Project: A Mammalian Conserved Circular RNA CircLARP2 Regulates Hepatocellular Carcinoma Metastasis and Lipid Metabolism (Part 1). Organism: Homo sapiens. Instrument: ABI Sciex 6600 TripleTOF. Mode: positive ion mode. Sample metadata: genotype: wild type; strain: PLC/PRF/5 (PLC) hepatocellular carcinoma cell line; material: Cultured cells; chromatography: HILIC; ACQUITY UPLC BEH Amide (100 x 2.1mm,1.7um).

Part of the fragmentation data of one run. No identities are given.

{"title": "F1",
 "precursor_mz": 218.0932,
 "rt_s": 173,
 "x": [57.0695, 74.0239, 91.0588, 106.0834, 114.0670, 118.0666, 118.0727, 128.0520, 130.0234, 130.0474, 130.0634, 140.0429, 145.0710, 146.0612, 147.0547, 156.0650, 157.0779, 173.0768],
 "ab": [5, 10, 5, 5, 10, 10, 10, 5, 5, 5, 10, 5, 100, 5, 48, 5, 15, 10]}

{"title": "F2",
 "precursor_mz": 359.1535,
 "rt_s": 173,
 "x": [85.0261, 85.0352, 116.0566, 166.0452, 239.9622, 243.0829, 269.1132, 271.0808, 271.0947, 279.1662, 288.0998, 298.1318],
 "ab": [67, 33, 67, 33, 33, 33, 100, 33, 33, 33, 33, 33]}

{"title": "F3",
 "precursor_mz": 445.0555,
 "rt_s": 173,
 "x": [73.0443, 88.0615, 98.9198, 114.0685, 119.0811, 133.0711, 226.1484, 287.0370, 336.0443, 340.0593, 341.0084, 355.9547, 428.1474, 436.3334, 436.3539],
 "ab": [67, 33, 33, 33, 33, 33, 33, 33, 67, 33, 67, 33, 33, 33, 100]}

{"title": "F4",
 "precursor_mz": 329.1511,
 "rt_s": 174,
 "x": [43.0137, 91.0494, 93.0746, 96.9189, 98.9757, 98.9869, 107.0815, 116.0158, 125.0407, 130.0474, 131.0879, 132.0776, 133.0921, 151.0605, 151.1106, 168.0903, 192.1314, 226.1315, 268.2563, 268.2655, 269.0302, 311.1225],
 "ab": [33, 33, 100, 33, 33, 67, 67, 33, 67, 33, 33, 33, 33, 33, 67, 33, 33, 67, 67, 33, 33, 33]}

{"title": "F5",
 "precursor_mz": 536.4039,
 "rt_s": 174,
 "x": [86.0946, 104.1026, 147.0564, 147.0751, 184.0682, 221.0905, 240.0819, 281.0453, 281.0594, 281.0736, 326.9643, 415.0026, 415.0513, 503.0947, 520.3453, 534.7139, 536.3984],
 "ab": [7, 22, 7, 7, 66, 7, 7, 22, 15, 7, 7, 7, 15, 7, 7, 7, 100]}

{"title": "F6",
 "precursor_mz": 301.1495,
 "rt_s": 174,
 "x": [57.0345, 70.0621, 84.0520, 98.0567, 100.0440, 124.0951, 141.1093, 153.1143, 166.1069, 169.0977, 169.1141, 181.1082, 240.2302],
 "ab": [33, 100, 100, 33, 33, 67, 33, 33, 33, 67, 100, 33, 33]}

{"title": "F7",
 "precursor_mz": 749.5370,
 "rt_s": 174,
 "x": [86.0959, 184.0684, 253.0980, 253.1159, 377.2130, 534.3831, 717.5601, 731.5438, 731.5970],
 "ab": [6, 100, 6, 18, 6, 6, 6, 6, 6]}

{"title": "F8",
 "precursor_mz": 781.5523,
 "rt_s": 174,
 "x": [184.0703, 262.0465, 622.5402, 723.5500, 749.4623, 781.5478],
 "ab": [4, 100, 4, 8, 4, 27]}

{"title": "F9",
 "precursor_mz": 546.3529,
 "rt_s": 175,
 "x": [60.0785, 86.0907, 104.1042, 184.0703, 185.0726, 185.0898, 186.0852, 262.2536, 312.7484, 494.3274, 494.3492, 528.3226, 528.3387, 528.3581],
 "ab": [3, 6, 35, 100, 3, 3, 3, 6, 3, 3, 3, 9, 9, 9]}

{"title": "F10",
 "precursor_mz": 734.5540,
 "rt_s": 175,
 "x": [184.0779, 185.0668, 186.0756, 384.6951, 447.2947, 544.1498, 549.4863, 659.5271, 717.4998, 717.5412, 725.5245, 725.5548, 725.5813],
 "ab": [100, 12, 6, 6, 6, 6, 6, 6, 12, 6, 12, 18, 18]}

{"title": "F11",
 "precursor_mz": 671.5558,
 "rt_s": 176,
 "x": [104.1027, 184.0702, 488.4646, 488.4802, 488.5112, 544.3036, 544.3265, 612.4448, 612.4830],
 "ab": [13, 100, 13, 13, 13, 13, 13, 25, 25]}

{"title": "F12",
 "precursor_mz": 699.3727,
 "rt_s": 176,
 "x": [184.0759, 640.4535, 671.5295, 699.3747],
 "ab": [100, 13, 13, 13]}
